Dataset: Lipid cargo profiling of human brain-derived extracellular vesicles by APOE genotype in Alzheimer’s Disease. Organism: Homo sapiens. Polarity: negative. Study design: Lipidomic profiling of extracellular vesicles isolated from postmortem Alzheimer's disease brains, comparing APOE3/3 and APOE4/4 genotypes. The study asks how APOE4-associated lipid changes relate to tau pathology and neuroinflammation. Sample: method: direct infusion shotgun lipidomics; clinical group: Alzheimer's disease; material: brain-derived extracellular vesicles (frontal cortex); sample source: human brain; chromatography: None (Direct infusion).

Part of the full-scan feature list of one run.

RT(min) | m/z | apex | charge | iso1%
1.87 | 775.938 | 3.3e4 | - | -
1.88 | 832.516 | 4.9e4 | - | -
1.88 | 718.395 | 3.8e4 | - | -
1.89 | 765.528 | 4.6e4 | - | -
1.89 | 668.578 | 4.2e4 | - | -
1.89 | 589.499 | 4.0e4 | - | -
1.90 | 681.581 | 4.8e4 | - | -
1.90 | 692.380 | 4.7e4 | - | -
1.90 | 632.493 | 4.3e4 | - | -
1.90 | 821.537 | 3.7e4 | - | -
1.90 | 827.494 | 3.7e4 | - | -
1.91 | 552.960 | 4.6e4 | - | -
1.91 | 606.343 | 3.0e4 | - | -
1.91 | 894.946 | 3.0e4 | - | -
1.93 | 741.473 | 3.8e4 | - | -
1.94 | 667.946 | 4.4e4 | - | -
1.94 | 560.331 | 4.4e4 | - | -
1.94 | 618.342 | 4.2e4 | - | -
1.94 | 976.787 | 4.4e4 | - | -
1.95 | 818.584 | 4.8e4 | - | -
1.95 | 842.629 | 4.5e4 | - | -
1.95 | 850.641 | 4.5e4 | - | -
1.95 | 915.646 | 4.3e4 | - | -
1.95 | 807.504 | 4.3e4 | - | -
1.95 | 746.512 | 4.2e4 | - | -
1.95 | 598.434 | 4.2e4 | - | -
1.95 | 671.468 | 3.9e4 | - | -
1.95 | 658.574 | 3.7e4 | - | -
1.95 | 728.526 | 3.7e4 | - | -
1.96 | 877.676 | 4.7e4 | - | -
1.97 | 934.945 | 4.2e4 | - | -
1.97 | 842.519 | 4.0e4 | - | -
1.98 | 622.338 | 4.3e4 | - | -
1.98 | 709.373 | 4.1e4 | - | -
1.98 | 583.289 | 4.0e4 | - | -
1.99 | 861.664 | 4.3e4 | - | -
1.99 | 677.493 | 4.2e4 | - | -
1.99 | 732.411 | 4.1e4 | - | -
1.99 | 676.951 | 4.1e4 | - | -
1.99 | 808.514 | 4.0e4 | - | -
1.99 | 700.488 | 3.8e4 | - | -
2.01 | 809.518 | 4.9e4 | - | -
2.01 | 865.505 | 4.8e4 | - | -
2.01 | 769.573 | 4.3e4 | - | -
2.01 | 560.301 | 3.6e4 | - | -
2.01 | 740.525 | 4.2e4 | - | -
2.01 | 947.517 | 4.2e4 | - | -
2.01 | 812.584 | 3.5e4 | - | -
2.02 | 936.845 | 4.5e4 | - | -
2.03 | 740.013 | 3.9e4 | - | -
2.05 | 868.501 | 4.5e4 | - | -
2.05 | 835.571 | 4.0e4 | - | -
2.05 | 846.662 | 3.7e4 | - | -
2.06 | 858.550 | 4.2e4 | - | -
2.06 | 768.959 | 4.0e4 | - | -
2.06 | 825.934 | 3.9e4 | - | -
2.07 | 787.571 | 4.4e4 | - | -
2.07 | 559.143 | 3.8e4 | - | -
2.08 | 848.654 | 4.7e4 | - | -
2.08 | 580.364 | 4.7e4 | - | -
2.09 | 858.626 | 4.6e4 | - | -
2.09 | 559.288 | 4.3e4 | - | -
2.09 | 886.511 | 4.2e4 | - | -
2.09 | 575.446 | 3.3e4 | - | -
2.11 | 841.541 | 3.3e4 | - | -
2.12 | 638.333 | 4.8e4 | - | -
2.12 | 710.974 | 4.6e4 | - | -
2.12 | 808.512 | 4.6e4 | - | -
2.12 | 823.567 | 4.4e4 | - | -
2.12 | 781.539 | 4.4e4 | - | -
2.12 | 710.624 | 4.4e4 | - | -
2.12 | 578.347 | 4.2e4 | - | -
2.12 | 888.527 | 4.2e4 | - | -
2.12 | 844.501 | 3.7e4 | - | -
2.12 | 915.646 | 3.7e4 | - | -
2.12 | 807.504 | 3.4e4 | - | -
2.13 | 810.496 | 4.9e4 | - | -
2.13 | 692.416 | 3.9e4 | - | -
2.13 | 703.508 | 3.5e4 | - | -
2.13 | 666.364 | 3.3e4 | - | -
2.15 | 746.513 | 3.7e4 | - | -
2.16 | 580.273 | 4.7e4 | - | -
2.16 | 583.289 | 4.4e4 | - | -
2.16 | 818.585 | 3.7e4 | - | -
2.17 | 853.849 | 4.8e4 | - | -
2.17 | 678.436 | 4.5e4 | - | -
2.17 | 608.322 | 4.3e4 | - | -
2.17 | 632.358 | 3.4e4 | - | -
2.18 | 668.577 | 4.8e4 | - | -
2.18 | 874.511 | 3.9e4 | - | -
2.18 | 930.503 | 3.9e4 | - | -
2.18 | 552.959 | 3.8e4 | - | -
2.18 | 606.343 | 3.8e4 | - | -
2.19 | 744.956 | 4.5e4 | - | -
2.19 | 890.537 | 4.2e4 | - | -
2.19 | 740.984 | 4.1e4 | - | -
2.19 | 700.488 | 3.9e4 | - | -
2.19 | 624.353 | 3.8e4 | - | -
2.19 | 795.574 | 3.2e4 | - | -
2.20 | 765.529 | 4.1e4 | - | -
2.20 | 812.582 | 4.1e4 | - | -
2.20 | 732.411 | 3.4e4 | - | -
2.21 | 842.630 | 4.4e4 | - | -
2.21 | 580.364 | 4.1e4 | - | -
2.21 | 661.548 | 3.7e4 | - | -
2.21 | 559.143 | 3.5e4 | - | -
2.22 | 858.551 | 4.7e4 | - | -
2.22 | 842.519 | 4.4e4 | - | -
2.22 | 846.662 | 4.2e4 | - | -
2.22 | 657.506 | 4.0e4 | - | -
2.22 | 676.951 | 4.7e4 | - | -
2.22 | 852.540 | 4.1e4 | - | -
2.22 | 835.628 | 3.8e4 | - | -
2.22 | 975.838 | 3.4e4 | - | -
2.23 | 861.664 | 4.1e4 | - | -
2.25 | 937.944 | 3.5e4 | - | -
2.27 | 858.626 | 3.8e4 | - | -
2.28 | 911.567 | 4.5e4 | - | -
2.28 | 589.499 | 4.4e4 | - | -
2.28 | 749.534 | 4.4e4 | - | -
2.28 | 560.300 | 4.2e4 | - | -
2.28 | 819.522 | 3.8e4 | - | -
2.28 | 581.436 | 3.8e4 | - | -
2.28 | 580.273 | 3.7e4 | - | -
2.28 | 560.331 | 3.6e4 | - | -
2.29 | 819.554 | 4.7e4 | - | -
2.29 | 868.501 | 4.5e4 | - | -
2.29 | 844.501 | 4.5e4 | - | -
2.29 | 776.963 | 4.3e4 | - | -
2.29 | 744.956 | 3.8e4 | - | -
2.29 | 853.512 | 3.5e4 | - | -
2.29 | 634.374 | 4.7e4 | - | -
2.29 | 899.532 | 4.2e4 | - | -
2.29 | 855.525 | 3.5e4 | - | -
2.30 | 842.520 | 4.1e4 | - | -
2.30 | 584.953 | 3.5e4 | - | -
2.31 | 690.364 | 3.0e4 | - | -
2.32 | 652.348 | 4.4e4 | - | -
2.32 | 729.228 | 4.2e4 | - | -
2.32 | 881.521 | 3.2e4 | - | -
2.33 | 936.844 | 4.7e4 | - | -
2.33 | 799.535 | 4.3e4 | - | -
2.33 | 622.337 | 4.3e4 | - | -
2.34 | 666.401 | 4.2e4 | - | -
2.34 | 710.974 | 3.8e4 | - | -
2.34 | 601.462 | 3.6e4 | - | -
2.34 | 777.566 | 3.4e4 | - | -
2.35 | 851.566 | 3.8e4 | - | -
2.35 | 563.337 | 3.8e4 | - | -
2.35 | 709.946 | 3.7e4 | - | -
2.35 | 662.369 | 3.4e4 | - | -
2.35 | 785.519 | 4.6e4 | - | -
2.35 | 835.571 | 4.4e4 | - | -
2.35 | 823.567 | 4.1e4 | - | -
2.35 | 709.373 | 3.6e4 | - | -
2.35 | 706.396 | 3.6e4 | - | -
2.35 | 874.610 | 3.6e4 | - | -
2.35 | 655.565 | 3.6e4 | - | -
2.36 | 831.524 | 4.9e4 | - | -
2.36 | 859.665 | 4.8e4 | - | -
2.37 | 915.646 | 4.4e4 | - | -
2.37 | 883.519 | 4.2e4 | - | -
2.37 | 559.144 | 4.2e4 | - | -
2.37 | 874.512 | 3.7e4 | - | -
2.37 | 704.379 | 3.6e4 | - | -
2.38 | 812.583 | 3.7e4 | - | -
2.38 | 670.593 | 3.3e4 | - | -
2.39 | 781.538 | 4.4e4 | - | -
2.39 | 583.289 | 3.3e4 | - | -
2.39 | 632.359 | 3.0e4 | - | -
2.40 | 865.506 | 4.1e4 | - | -
2.40 | 844.501 | 3.1e4 | - | -
2.40 | 868.502 | 3.0e4 | - | -
2.41 | 842.520 | 4.1e4 | - | -
2.41 | 560.331 | 3.5e4 | - | -
2.41 | 865.578 | 3.3e4 | - | -
2.41 | 850.648 | 3.3e4 | - | -
2.42 | 886.512 | 4.4e4 | - | -
2.42 | 698.473 | 4.3e4 | - | -
2.42 | 741.474 | 4.1e4 | - | -
2.42 | 853.510 | 3.6e4 | - | -
2.42 | 825.310 | 3.5e4 | - | -
2.42 | 845.539 | 4.8e4 | - | -
2.42 | 867.524 | 3.8e4 | - | -
2.42 | 678.437 | 3.7e4 | - | -
2.42 | 918.666 | 3.7e4 | - | -
2.42 | 930.502 | 3.6e4 | - | -
2.42 | 644.962 | 3.2e4 | - | -
2.43 | 736.508 | 4.2e4 | - | -
2.43 | 706.396 | 4.0e4 | - | -
2.43 | 817.507 | 4.0e4 | - | -
2.46 | 828.505 | 4.8e4 | - | -
2.46 | 601.462 | 4.2e4 | - | -
2.46 | 576.332 | 4.1e4 | - | -
2.46 | 703.522 | 3.1e4 | - | -
2.47 | 844.950 | 4.6e4 | - | -
2.47 | 648.353 | 4.6e4 | - | -
2.47 | 744.956 | 4.2e4 | - | -
2.47 | 580.363 | 3.9e4 | - | -
2.47 | 752.852 | 3.2e4 | - | -
2.47 | 785.519 | 3.2e4 | - | -
2.47 | 939.839 | 3.1e4 | - | -
2.50 | 597.362 | 3.2e4 | - | -
2.53 | 835.570 | 4.3e4 | - | -
2.53 | 807.504 | 3.8e4 | - | -
2.53 | 877.630 | 3.6e4 | - | -
2.54 | 832.516 | 4.3e4 | - | -
2.54 | 560.331 | 4.2e4 | - | -
2.54 | 860.532 | 3.8e4 | - | -
2.55 | 659.522 | 4.6e4 | - | -
2.56 | 877.676 | 4.2e4 | - | -
2.56 | 776.963 | 4.1e4 | - | -
2.56 | 874.610 | 4.0e4 | - | -
2.56 | 773.555 | 3.9e4 | - | -
2.56 | 559.288 | 3.8e4 | - | -
2.56 | 662.370 | 3.6e4 | - | -
2.56 | 911.566 | 3.5e4 | - | -
2.56 | 788.977 | 3.1e4 | - | -
2.56 | 806.550 | 4.7e4 | - | -
2.56 | 762.507 | 4.6e4 | - | -
2.56 | 709.946 | 4.2e4 | - | -
2.56 | 799.534 | 3.4e4 | - | -
2.57 | 579.280 | 4.8e4 | - | -
2.57 | 947.517 | 4.5e4 | - | -
2.57 | 729.228 | 4.4e4 | - | -
2.57 | 661.548 | 4.4e4 | - | -
2.57 | 606.343 | 4.2e4 | - | -
2.57 | 867.524 | 3.2e4 | - | -
2.57 | 805.524 | 2.9e4 | - | -
2.58 | 930.502 | 4.4e4 | - | -
2.58 | 943.807 | 3.9e4 | - | -
2.58 | 831.524 | 3.3e4 | - | -
2.59 | 599.322 | 4.7e4 | - | -
2.59 | 934.667 | 4.4e4 | - | -
2.60 | 810.495 | 4.8e4 | - | -
2.61 | 631.509 | 4.4e4 | - | -
2.61 | 728.497 | 4.2e4 | - | -
2.61 | 850.640 | 4.2e4 | - | -
2.61 | 741.490 | 3.8e4 | - | -
2.62 | 700.487 | 4.4e4 | - | -
2.62 | 811.571 | 4.0e4 | - | -
2.62 | 559.143 | 4.0e4 | - | -
2.62 | 604.363 | 3.8e4 | - | -
2.62 | 864.519 | 3.7e4 | - | -
2.62 | 874.547 | 3.7e4 | - | -
2.62 | 824.525 | 3.7e4 | - | -
2.64 | 830.555 | 4.3e4 | - | -
2.64 | 744.956 | 3.8e4 | - | -
2.65 | 564.586 | 4.6e4 | - | -
2.65 | 817.507 | 4.4e4 | - | -
2.65 | 874.611 | 4.3e4 | - | -
2.65 | 626.953 | 4.1e4 | - | -
2.65 | 954.844 | 3.4e4 | - | -
2.66 | 877.676 | 4.9e4 | - | -
2.66 | 836.398 | 4.9e4 | - | -
2.66 | 827.524 | 4.6e4 | - | -
2.66 | 832.516 | 4.4e4 | - | -
2.66 | 746.513 | 4.1e4 | - | -
2.66 | 861.664 | 4.0e4 | - | -
2.66 | 677.493 | 3.9e4 | - | -
2.66 | 552.960 | 3.8e4 | - | -
2.67 | 844.610 | 4.9e4 | - | -
2.67 | 858.552 | 4.8e4 | - | -
2.67 | 560.331 | 4.8e4 | - | -
2.67 | 685.612 | 4.7e4 | - | -
2.67 | 949.568 | 4.7e4 | - | -
2.67 | 845.539 | 4.7e4 | - | -
2.67 | 608.358 | 4.4e4 | - | -
2.67 | 729.228 | 4.4e4 | - | -
2.67 | 914.587 | 4.3e4 | - | -
2.67 | 912.527 | 4.3e4 | - | -
2.67 | 704.380 | 4.1e4 | - | -
2.67 | 835.629 | 3.8e4 | - | -
2.67 | 827.494 | 3.7e4 | - | -
2.68 | 827.565 | 4.8e4 | - | -
2.68 | 648.354 | 4.7e4 | - | -
2.68 | 867.597 | 4.6e4 | - | -
2.68 | 580.273 | 4.5e4 | - | -
2.68 | 860.534 | 4.3e4 | - | -
2.69 | 662.369 | 4.6e4 | - | -
2.69 | 918.666 | 4.3e4 | - | -
2.69 | 716.416 | 3.8e4 | - | -
2.70 | 725.940 | 4.3e4 | - | -
2.71 | 805.505 | 4.2e4 | - | -
2.71 | 819.521 | 3.8e4 | - | -
2.71 | 636.390 | 3.7e4 | - | -
2.72 | 868.501 | 3.8e4 | - | -
2.72 | 819.554 | 3.6e4 | - | -
2.72 | 841.542 | 3.2e4 | - | -
2.73 | 842.519 | 4.2e4 | - | -
2.74 | 981.558 | 4.2e4 | - | -
2.74 | 795.574 | 4.0e4 | - | -
2.74 | 904.557 | 3.6e4 | - | -
2.75 | 728.497 | 3.5e4 | - | -
2.76 | 765.529 | 4.8e4 | - | -
2.76 | 622.337 | 4.7e4 | - | -
2.76 | 699.479 | 3.9e4 | - | -
2.77 | 844.609 | 4.6e4 | - | -
2.77 | 986.938 | 4.1e4 | - | -
2.78 | 863.641 | 4.1e4 | - | -
2.78 | 812.583 | 3.8e4 | - | -
2.79 | 844.501 | 4.7e4 | - | -
2.79 | 860.533 | 3.7e4 | - | -
2.80 | 934.668 | 4.2e4 | - | -
2.80 | 583.289 | 4.1e4 | - | -
2.80 | 775.938 | 4.1e4 | - | -
2.80 | 835.629 | 3.5e4 | - | -
2.80 | 788.977 | 3.3e4 | - | -
2.81 | 877.676 | 4.3e4 | - | -
2.81 | 740.484 | 3.9e4 | - | -
2.82 | 821.633 | 4.6e4 | - | -
2.82 | 559.143 | 4.1e4 | - | -
2.82 | 648.390 | 4.0e4 | - | -
2.82 | 752.562 | 3.6e4 | - | -
2.82 | 811.571 | 3.2e4 | - | -
2.83 | 848.654 | 4.9e4 | - | -
2.83 | 589.499 | 4.3e4 | - | -
2.83 | 776.963 | 4.2e4 | - | -
2.83 | 692.945 | 3.5e4 | - | -
2.83 | 824.524 | 4.4e4 | - | -
2.83 | 816.505 | 4.4e4 | - | -
2.83 | 756.520 | 4.3e4 | - | -
2.83 | 604.363 | 4.0e4 | - | -
2.85 | 560.300 | 4.7e4 | - | -
2.85 | 666.401 | 4.4e4 | - | -
2.85 | 835.571 | 4.2e4 | - | -
2.85 | 858.626 | 4.1e4 | - | -
2.85 | 594.964 | 3.9e4 | - | -
2.85 | 825.310 | 3.8e4 | - | -
2.85 | 954.845 | 3.7e4 | - | -
2.86 | 971.946 | 4.8e4 | - | -
2.86 | 668.577 | 4.2e4 | - | -
2.86 | 664.385 | 3.8e4 | - | -
2.86 | 591.405 | 3.8e4 | - | -
2.88 | 785.519 | 4.0e4 | - | -
2.88 | 795.574 | 3.4e4 | - | -
2.91 | 914.587 | 4.7e4 | - | -
2.91 | 721.505 | 3.5e4 | - | -
2.92 | 677.493 | 4.4e4 | - | -
2.92 | 703.522 | 4.3e4 | - | -
2.92 | 939.839 | 4.2e4 | - | -
2.92 | 666.365 | 4.1e4 | - | -
2.92 | 580.364 | 4.1e4 | - | -
2.92 | 628.481 | 3.8e4 | - | -
2.92 | 846.661 | 3.6e4 | - | -
2.92 | 986.938 | 3.4e4 | - | -
2.93 | 608.358 | 4.7e4 | - | -
2.93 | 676.950 | 4.6e4 | - | -
2.93 | 842.519 | 4.5e4 | - | -
2.93 | 599.322 | 4.4e4 | - | -
2.93 | 776.963 | 4.3e4 | - | -
2.93 | 821.537 | 4.1e4 | - | -
2.93 | 758.499 | 3.8e4 | - | -
2.93 | 716.416 | 3.5e4 | - | -
2.93 | 855.525 | 3.4e4 | - | -
2.93 | 626.953 | 3.4e4 | - | -
2.93 | 660.390 | 3.1e4 | - | -
2.94 | 631.509 | 4.9e4 | - | -
2.94 | 844.949 | 3.7e4 | - | -
2.94 | 581.436 | 3.5e4 | - | -
2.95 | 934.666 | 4.3e4 | - | -
2.95 | 744.956 | 4.1e4 | - | -
2.95 | 844.501 | 3.9e4 | - | -
2.96 | 831.524 | 3.5e4 | - | -
2.97 | 698.472 | 3.8e4 | - | -
2.97 | 787.857 | 4.7e4 | - | -
2.97 | 636.389 | 4.2e4 | - | -
2.97 | 706.396 | 3.8e4 | - | -
2.98 | 666.401 | 4.6e4 | - | -
2.98 | 576.332 | 4.0e4 | - | -
2.98 | 746.512 | 3.9e4 | - | -
2.98 | 662.369 | 3.7e4 | - | -
2.99 | 930.502 | 4.7e4 | - | -
2.99 | 622.338 | 4.6e4 | - | -
2.99 | 867.523 | 4.6e4 | - | -
2.99 | 601.462 | 4.4e4 | - | -
2.99 | 937.944 | 4.2e4 | - | -
2.99 | 809.517 | 4.0e4 | - | -
2.99 | 850.640 | 3.9e4 | - | -
2.99 | 918.666 | 3.7e4 | - | -
2.99 | 807.504 | 3.6e4 | - | -
3.00 | 899.532 | 3.8e4 | - | -
3.00 | 560.331 | 3.6e4 | - | -
3.01 | 858.552 | 4.8e4 | - | -
3.01 | 749.534 | 4.8e4 | - | -
3.01 | 872.568 | 3.9e4 | - | -
3.01 | 818.585 | 3.6e4 | - | -
3.01 | 721.504 | 3.4e4 | - | -
3.01 | 971.946 | 3.4e4 | - | -
3.01 | 858.626 | 3.4e4 | - | -
3.02 | 976.787 | 4.5e4 | - | -
3.02 | 821.634 | 4.5e4 | - | -
3.02 | 729.228 | 4.4e4 | - | -
3.02 | 704.380 | 4.3e4 | - | -
3.02 | 911.567 | 3.7e4 | - | -
3.02 | 618.343 | 3.3e4 | - | -
3.03 | 865.505 | 4.7e4 | - | -
3.03 | 580.273 | 4.4e4 | - | -
3.03 | 805.544 | 4.3e4 | - | -
3.04 | 725.941 | 4.0e4 | - | -
